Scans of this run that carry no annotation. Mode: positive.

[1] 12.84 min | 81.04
{(51.0090, 463);(53.9977, 4043);(54.0343, 10000)}

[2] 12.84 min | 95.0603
{(53.9978, 9512);(54.0343, 5889);(68.0496, 1770);(95.0601, 10000)}

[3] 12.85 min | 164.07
{(77.0083, 246);(82.0138, 380);(100.0242, 10000);(118.0348, 6079);(123.0405, 1048);(141.0512, 435);(153.0399, 242);(164.0695, 273)}

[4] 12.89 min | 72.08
{(53.0389, 98);(55.0547, 3811);(55.9921, 57);(56.0497, 154);(57.0574, 2061);(72.0810, 10000)}

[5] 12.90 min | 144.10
{(58.0655, 1006);(72.0805, 3635);(100.1115, 532);(144.1012, 10000)}

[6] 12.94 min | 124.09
{(83.0607, 1200);(84.0269, 602);(124.0867, 10000)}

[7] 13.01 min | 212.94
{(58.0651, 1997);(59.0687, 794);(62.9819, 637);(72.0804, 394);(73.0839, 487);(88.0753, 353);(91.0947, 419);(123.0107, 1524);(128.9529, 10000);(168.0679, 2365)}

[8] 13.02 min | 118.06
{(55.0296, 2690);(72.0556, 10000);(73.0395, 2891);(76.0395, 6855);(101.0347, 5312);(118.0615, 7642)}

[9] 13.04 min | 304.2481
{(53.0025, 523);(55.0544, 1224);(69.0701, 7495);(71.0492, 111);(83.0851, 295);(111.1165, 10000);(199.1686, 1112)}

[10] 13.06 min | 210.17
{(59.0494, 5103);(62.9819, 370);(117.0919, 1232);(128.9541, 10000);(139.1233, 370)}

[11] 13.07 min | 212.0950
{(53.0023, 88);(58.0653, 1383);(59.0494, 253);(70.0649, 172);(72.0806, 1014);(88.0754, 385);(90.0914, 911);(123.0109, 1287);(168.0674, 404);(212.0959, 10000)}

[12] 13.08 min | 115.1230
{(55.0544, 3662);(56.0498, 123);(57.0575, 690);(58.0655, 152);(70.0649, 136);(72.0805, 10000);(74.0965, 3108);(98.0960, 621);(115.1234, 555)}

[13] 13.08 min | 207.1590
{(55.0543, 694);(57.0700, 4089);(89.0596, 10000);(101.0964, 880);(124.0867, 899);(133.0859, 2578);(151.0977, 825);(165.1131, 586)}

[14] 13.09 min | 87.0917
{(53.0390, 1431);(58.0655, 722);(70.0650, 10000);(87.0919, 1841)}

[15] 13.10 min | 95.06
{(53.9978, 7295);(54.0344, 4409);(68.0497, 1727);(95.0601, 10000)}

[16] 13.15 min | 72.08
{(53.0389, 132);(55.0547, 3513);(56.0497, 334);(57.0574, 1938);(72.0810, 10000)}

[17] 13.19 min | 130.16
{(57.0701, 765);(61.9601, 767);(70.0649, 958);(74.0964, 976);(84.0803, 1213);(130.1584, 10000)}

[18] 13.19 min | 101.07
{(59.0607, 10000);(60.0443, 1069);(91.0593, 217);(101.0714, 398)}

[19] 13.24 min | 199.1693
{(53.0023, 969);(55.0543, 1941);(69.0700, 10000);(74.0964, 187);(83.0851, 231);(84.0810, 409);(85.9825, 179);(111.1164, 6411);(125.1064, 286);(158.1549, 211)}

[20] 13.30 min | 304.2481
{(53.0025, 662);(55.0544, 1136);(57.0700, 109);(69.0700, 7319);(71.0492, 124);(83.0858, 279);(111.1164, 10000);(199.1685, 1013)}

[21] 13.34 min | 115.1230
{(53.0389, 113);(55.0544, 3538);(56.0498, 168);(57.0574, 613);(58.0655, 156);(70.0649, 116);(72.0805, 10000);(74.0965, 3555);(98.0960, 620);(115.1233, 494)}

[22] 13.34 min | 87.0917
{(53.0390, 1198);(58.0651, 647);(70.0650, 10000);(87.0920, 1459)}

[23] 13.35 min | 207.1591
{(55.0543, 1072);(57.0701, 4048);(66.0258, 424);(89.0596, 10000);(101.0964, 1100);(107.0698, 773);(133.0858, 2112);(143.0310, 534);(151.0976, 963);(165.1130, 902)}

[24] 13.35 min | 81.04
{(53.9977, 2324);(54.0343, 10000);(74.0825, 444);(74.0964, 1259)}

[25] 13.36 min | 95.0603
{(53.9978, 9404);(54.0344, 3828);(68.0497, 1428);(77.9123, 349);(95.0601, 10000)}

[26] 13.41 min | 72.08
{(53.0389, 75);(55.0547, 3831);(56.0497, 268);(57.0574, 2161);(72.0810, 10000)}

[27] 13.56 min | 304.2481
{(53.0024, 492);(55.0544, 884);(69.0701, 6797);(83.0851, 242);(111.1165, 10000);(199.1687, 1304)}

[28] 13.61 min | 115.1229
{(53.0389, 127);(55.0544, 3601);(56.0498, 140);(57.0575, 781);(58.0655, 139);(70.0649, 119);(72.0805, 10000);(74.0966, 2515);(98.0962, 637);(115.1234, 656)}

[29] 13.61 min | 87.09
{(53.0391, 1198);(58.0656, 603);(70.0651, 10000);(87.0920, 1560)}

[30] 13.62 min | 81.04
{(53.9977, 3052);(54.0343, 10000);(59.9998, 491);(79.0591, 408)}

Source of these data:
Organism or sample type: Homo sapiens
Acquired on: Q Exactive
Preparation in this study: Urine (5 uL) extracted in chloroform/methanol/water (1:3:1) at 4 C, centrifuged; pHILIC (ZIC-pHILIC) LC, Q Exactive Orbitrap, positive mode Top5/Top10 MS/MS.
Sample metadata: extract: chloroform/methanol/water (1:3:1); clinical group: resistant hypertension patients; smoking: NonSmoker; method: pHILIC, Q Exactive, positive mode MS/MS; material: urine
Project: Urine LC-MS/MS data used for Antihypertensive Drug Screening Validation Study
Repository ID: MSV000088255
